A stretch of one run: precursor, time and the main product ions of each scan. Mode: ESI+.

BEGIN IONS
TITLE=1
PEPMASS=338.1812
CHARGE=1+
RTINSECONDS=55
81.034 6
83.049 8
85.029 10
87.044 9
88.076 23
95.049 6
97.029 7
97.065 6
98.060 13
99.044 9
100.076 6
101.060 8
102.055 7
111.045 7
112.051 6
112.076 11
116.071 6
118.086 11
121.029 7
125.060 6
129.055 7
130.086 14
139.039 7
142.087 9
144.102 52
160.097 43
162.113 7
174.113 21
192.123 7
262.165 18
288.110 14
288.146 8
306.121 11
306.154 60
320.173 12
338.186 100
END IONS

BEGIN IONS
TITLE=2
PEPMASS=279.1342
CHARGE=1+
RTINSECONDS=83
95.049 2
99.044 6
101.060 2
111.044 2
123.080 1
125.060 2
126.055 2
127.039 2
128.071 1
140.070 3
142.086 1
143.071 2
147.092 7
149.023 28
158.081 2
159.085 2
163.087 2
170.081 2
184.097 3
202.107 9
216.124 3
217.098 2
217.134 2
218.080 1
218.117 2
219.114 2
233.129 3
234.133 2
235.110 1
235.144 4
247.073 2
247.108 3
261.087 3
261.124 13
262.108 3
279.136 100
END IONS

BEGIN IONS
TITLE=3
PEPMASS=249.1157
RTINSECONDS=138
127.075 100
203.118 3
214.123 4
231.114 15
231.149 44
END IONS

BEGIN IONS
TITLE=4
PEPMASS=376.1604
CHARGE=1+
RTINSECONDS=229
87.044 19
96.044 20
110.060 36
111.044 24
138.055 72
139.039 31
152.071 38
153.055 40
170.081 100
174.076 19
216.087 15
217.086 18
221.081 15
224.092 20
230.103 92
231.102 14
235.097 20
238.108 38
245.081 15
249.112 19
256.118 18
263.092 27
277.107 29
281.102 24
290.124 14
295.117 41
305.102 20
309.097 21
313.128 25
316.140 33
323.112 48
323.149 20
327.107 15
334.150 18
341.123 49
359.129 17
END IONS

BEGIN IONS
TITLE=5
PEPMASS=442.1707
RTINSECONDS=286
184.074 34
227.108 22
241.122 24
255.103 22
257.117 23
269.118 21
273.112 25
283.097 23
283.133 27
287.128 31
301.107 29
301.144 27
311.128 24
315.123 34
315.160 24
319.118 24
329.102 33
329.139 36
333.134 30
343.117 29
343.154 45
347.113 41
347.150 25
357.135 21
361.128 59
361.166 43
365.121 26
371.150 32
375.108 30
379.139 50
389.122 47
389.161 61
393.114 29
407.133 100
407.173 66
425.138 54
END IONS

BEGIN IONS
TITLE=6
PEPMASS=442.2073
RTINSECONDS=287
184.074 32
255.102 28
257.117 21
269.117 25
273.113 28
283.097 27
283.133 28
285.112 21
287.128 26
297.112 21
301.107 37
301.144 30
311.128 28
315.123 34
315.159 22
319.118 22
329.102 35
329.139 35
333.134 31
343.117 35
343.154 42
347.112 39
347.150 26
361.128 58
361.165 48
371.150 34
375.107 29
375.145 22
379.139 50
389.122 56
389.161 71
393.112 29
407.133 100
407.173 66
425.136 50
425.187 21
END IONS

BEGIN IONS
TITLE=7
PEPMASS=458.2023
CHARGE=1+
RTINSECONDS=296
184.073 76
227.107 26
229.122 27
243.102 32
257.117 33
271.097 27
285.112 34
289.107 29
299.092 28
299.128 42
303.123 35
313.107 27
313.144 33
317.139 42
327.123 37
331.118 42
331.154 28
341.139 28
345.134 68
349.129 29
359.149 59
363.107 31
363.145 55
373.128 48
377.122 37
377.160 63
387.142 44
391.141 50
395.126 37
395.180 33
405.114 30
405.155 99
409.156 40
423.124 54
423.172 100
441.185 33
END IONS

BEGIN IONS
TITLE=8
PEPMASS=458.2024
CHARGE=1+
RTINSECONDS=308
104.107 45
184.073 61
189.091 25
243.102 29
257.117 31
271.133 36
285.112 35
289.107 26
299.128 44
303.123 32
313.107 28
313.144 27
317.102 25
317.138 36
327.122 40
331.117 33
331.154 31
341.138 27
345.096 25
345.133 56
349.128 26
359.149 46
363.107 32
363.144 53
373.128 41
377.122 30
377.159 65
387.142 37
391.139 61
395.124 30
395.177 30
405.154 90
409.155 37
423.123 30
423.168 100
441.183 33
END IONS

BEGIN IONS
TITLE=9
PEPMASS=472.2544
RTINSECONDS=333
95.049 51
109.065 84
121.065 41
123.080 41
125.060 52
139.076 40
153.055 43
167.070 48
231.102 43
257.118 41
273.112 43
285.112 42
299.128 51
303.123 41
313.144 42
317.139 40
327.123 40
331.118 45
331.155 43
341.139 62
345.133 53
359.150 71
373.166 55
377.122 65
377.161 56
387.144 56
391.138 44
391.176 66
401.159 52
405.117 51
405.160 44
409.143 42
419.173 100
423.174 42
437.140 73
437.192 88
END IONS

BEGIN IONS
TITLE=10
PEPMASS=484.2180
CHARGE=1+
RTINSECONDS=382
95.049 42
104.107 36
109.065 36
119.086 34
184.073 38
227.108 34
229.123 35
241.124 34
255.139 36
269.117 41
283.133 46
311.128 50
311.164 34
315.123 40
325.143 49
329.139 43
339.125 34
339.157 33
343.155 62
353.138 40
357.133 49
357.170 40
361.165 34
371.149 70
375.144 44
385.165 49
389.160 74
399.139 48
403.175 57
407.172 35
417.152 74
421.188 53
431.163 65
435.168 65
449.178 100
467.196 51
END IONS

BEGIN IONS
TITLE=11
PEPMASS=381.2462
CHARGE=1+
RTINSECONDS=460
79.054 9
81.070 12
93.070 15
95.049 8
95.086 11
97.065 7
105.070 11
107.086 8
109.065 8
119.086 9
121.065 8
121.101 12
123.080 9
131.086 8
133.101 12
135.081 7
145.101 8
147.080 9
157.101 7
159.117 10
161.096 7
171.117 7
173.096 9
177.127 12
215.107 7
229.122 7
243.138 9
257.154 7
271.133 7
285.148 10
289.146 7
303.159 10
331.154 8
346.173 8
364.184 8
381.246 100
END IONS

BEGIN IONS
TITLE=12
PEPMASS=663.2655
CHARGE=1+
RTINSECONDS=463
79.054 2
105.069 2
107.085 3
109.065 2
133.100 2
149.096 3
153.055 2
166.849 2
187.995 2
214.159 53
216.175 3
222.067 2
228.175 5
229.183 21
230.191 3
256.207 13
328.266 3
342.281 5
402.172 2
473.357 3
477.348 3
491.364 100
619.276 57
645.282 2
663.266 80
END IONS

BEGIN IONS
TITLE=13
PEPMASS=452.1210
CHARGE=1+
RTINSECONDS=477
81.070 4
95.049 4
107.085 4
109.065 5
119.085 4
123.081 4
135.080 4
138.128 97
145.101 4
173.096 5
229.124 4
241.124 4
255.139 4
269.154 4
283.133 4
288.232 6
290.248 26
297.148 6
311.164 4
324.209 4
325.144 5
329.175 5
339.159 7
343.155 4
357.170 9
371.187 5
375.182 6
385.163 7
389.198 7
399.224 5
403.176 11
416.143 6
417.187 11
417.231 5
435.204 10
452.122 100
END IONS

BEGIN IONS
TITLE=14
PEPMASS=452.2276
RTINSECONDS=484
93.070 31
95.049 40
109.065 33
119.086 35
123.081 35
133.101 31
147.081 34
157.101 37
159.117 31
161.096 32
215.107 31
237.127 31
241.122 38
283.133 44
297.149 33
311.164 52
315.159 32
325.143 44
329.175 47
339.159 57
343.154 43
343.191 32
357.132 32
357.170 85
371.149 32
371.186 41
375.139 43
375.185 47
385.162 64
389.198 57
399.223 46
403.176 100
417.185 100
417.232 41
420.149 59
435.204 80
END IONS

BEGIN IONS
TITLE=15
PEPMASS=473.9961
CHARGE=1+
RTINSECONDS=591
79.054 55
81.070 69
91.054 46
93.070 80
95.049 66
95.085 54
97.065 62
99.044 100
105.070 74
107.086 80
109.065 80
109.101 71
119.086 53
121.065 67
121.101 46
123.081 62
125.096 85
131.085 45
133.101 53
135.081 70
137.096 46
143.086 56
145.101 42
147.081 54
149.096 45
157.101 55
159.080 45
161.096 50
163.076 43
195.121 44
199.112 47
201.128 44
205.086 43
220.946 50
451.051 87
456.969 54
END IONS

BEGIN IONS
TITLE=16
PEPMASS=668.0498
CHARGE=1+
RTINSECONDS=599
79.054 91
81.070 92
91.054 76
93.070 82
95.049 50
95.086 60
97.065 73
101.060 54
105.070 84
107.049 54
107.086 60
109.065 71
117.070 84
119.086 73
129.070 74
131.086 92
133.101 47
135.081 54
137.060 75
143.086 71
145.101 71
147.081 48
147.117 47
155.086 49
157.101 90
159.117 55
161.096 49
169.101 53
171.117 90
173.097 53
175.112 60
181.101 63
185.096 59
187.112 49
199.112 100
217.123 53
END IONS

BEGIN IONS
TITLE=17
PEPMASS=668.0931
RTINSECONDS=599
79.054 91
81.070 91
91.054 76
93.070 64
95.049 50
97.065 69
101.060 49
105.070 76
107.049 61
107.086 59
109.065 61
117.070 78
119.086 83
121.065 56
129.054 47
129.070 81
131.086 89
133.101 45
135.081 46
137.060 76
143.086 60
145.101 79
147.080 45
155.086 44
157.101 100
159.117 57
161.096 44
169.101 56
171.117 88
173.096 42
175.112 46
181.101 61
185.096 56
187.112 48
199.111 90
217.122 72
END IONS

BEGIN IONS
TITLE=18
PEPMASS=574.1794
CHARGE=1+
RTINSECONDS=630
79.055 59
81.070 65
91.054 64
93.070 65
95.086 32
105.070 52
109.065 42
111.080 33
117.070 100
119.086 55
121.065 54
123.081 30
129.070 91
131.086 91
133.101 36
141.070 34
143.086 69
145.086 62
145.101 53
147.081 35
155.085 50
157.101 70
161.096 37
169.101 66
171.117 65
181.101 54
183.117 47
195.117 51
197.133 69
199.112 44
211.148 32
221.133 63
223.149 32
225.128 33
239.143 36
279.174 39
END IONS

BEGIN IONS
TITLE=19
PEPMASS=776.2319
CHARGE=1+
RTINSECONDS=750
89.057 2
91.057 61
93.037 3
149.045 17
167.055 22
221.084 3
223.064 31
225.043 30
227.022 3
239.095 4
266.999 4
268.979 11
281.051 17
283.031 7
285.010 65
285.243 3
297.082 7
299.062 86
303.021 5
312.678 2
324.988 5
341.019 11
342.998 5
344.975 6
355.070 100
359.029 51
359.071 4
371.102 30
373.080 6
415.037 4
429.090 25
445.119 9
503.109 3
541.207 2
542.861 2
END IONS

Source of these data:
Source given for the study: Ocean Environmental Samples
MS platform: Q Exactive
Study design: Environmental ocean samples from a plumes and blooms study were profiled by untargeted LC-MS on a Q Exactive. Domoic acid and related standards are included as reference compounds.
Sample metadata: method: Q Exactive LC-MS
Study: 220420 PlumesBlooms EnvMetabOrbi
